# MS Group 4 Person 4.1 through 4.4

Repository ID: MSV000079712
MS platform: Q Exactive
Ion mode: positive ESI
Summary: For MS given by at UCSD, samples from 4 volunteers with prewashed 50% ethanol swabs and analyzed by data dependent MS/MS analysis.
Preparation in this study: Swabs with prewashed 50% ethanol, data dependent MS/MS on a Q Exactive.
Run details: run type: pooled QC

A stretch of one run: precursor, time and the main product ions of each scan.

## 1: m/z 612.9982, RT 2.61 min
(328.9843,100.0)  (330.9810,23.0)  (357.0744,14.7)  (91.0580,12.1)  (329.9930,10.2)  (356.0700,7.0)  (358.0691,6.2)  (239.0991,5.2)  (287.0079,5.2)  (355.0764,5.2)

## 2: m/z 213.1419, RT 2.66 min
(213.1418,100.0)  (145.0428,25.4)  (129.0480,17.6)  (195.1344,15.7)  (91.0557,9.1)  (197.1136,7.1)  (179.1023,5.3)  (131.0273,4.8)  (100.1135,3.8)  (95.0870,3.6)

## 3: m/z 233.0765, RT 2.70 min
(233.0760,100.0)  (99.9885,20.3)  (179.1087,16.4)  (117.9993,14.4)  (193.9328,12.6)  (88.0227,7.5)  (206.9811,7.3)  (188.9701,6.8)  (118.0875,5.5)  (113.9645,5.3)

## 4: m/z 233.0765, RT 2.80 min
(233.0762,100.0)  (117.9991,14.6)  (193.9331,12.9)  (99.9883,12.6)  (211.9432,12.0)  (179.1095,11.4)  (118.0877,10.4)  (199.1340,3.7)  (211.9863,3.5)  (188.9702,3.3)

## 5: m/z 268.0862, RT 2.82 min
(245.0733,100.0)  (263.0802,67.1)  (227.0585,46.0)  (245.0489,28.8)  (246.0773,12.6)  (105.0350,11.7)  (246.0531,4.2)  (264.0874,4.0)  (244.8891,4.0)  (181.1026,3.8)

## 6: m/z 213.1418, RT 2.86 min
(213.1416,100.0)  (145.0428,26.8)  (129.0479,17.7)  (195.1343,15.3)  (197.1136,8.6)  (179.1025,5.3)  (131.0272,4.4)  (100.1126,2.7)  (196.1359,2.4)  (146.0452,1.8)

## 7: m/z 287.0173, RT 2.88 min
(156.0113,100.0)  (90.9772,42.4)  (108.0460,32.6)  (287.0175,23.4)  (92.0511,18.9)  (157.0165,15.5)  (237.9122,14.0)  (158.0094,13.9)  (245.0742,12.8)  (220.9379,12.5)

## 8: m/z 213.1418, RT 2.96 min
(213.1416,100.0)  (145.0427,23.8)  (129.0480,17.2)  (195.1341,16.1)  (197.1106,8.2)  (131.0272,5.3)  (179.1024,5.1)  (196.1335,2.5)  (100.1135,2.1)  (147.0224,2.0)

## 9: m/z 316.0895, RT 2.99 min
(293.0739,100.0)  (295.0773,60.1)  (207.9754,24.9)  (148.9791,24.1)  (290.1069,23.4)  (294.0802,20.8)  (275.0670,9.0)  (219.1159,8.8)  (278.0529,8.8)  (184.9586,8.5)

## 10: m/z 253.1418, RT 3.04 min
(253.1407,100.0)  (213.9234,58.2)  (90.9781,29.4)  (123.0822,14.9)  (179.1081,13.9)  (197.1187,13.7)  (141.0559,13.3)  (229.0780,9.9)  (115.9653,9.7)  (117.9607,8.9)

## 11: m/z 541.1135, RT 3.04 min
(541.1206,100.0)  (301.0658,28.8)  (303.0620,17.6)  (167.0578,16.8)  (302.0623,14.1)  (140.0694,7.0)  (300.0656,6.0)  (91.0587,5.7)  (233.1022,4.2)

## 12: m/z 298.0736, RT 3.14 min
(275.0575,100.0)  (276.0643,17.0)  (257.0513,13.8)  (201.0232,11.8)  (288.0557,10.1)  (281.0504,6.0)  (253.8839,5.2)  (239.0389,5.2)  (277.0620,4.9)  (293.0719,4.3)
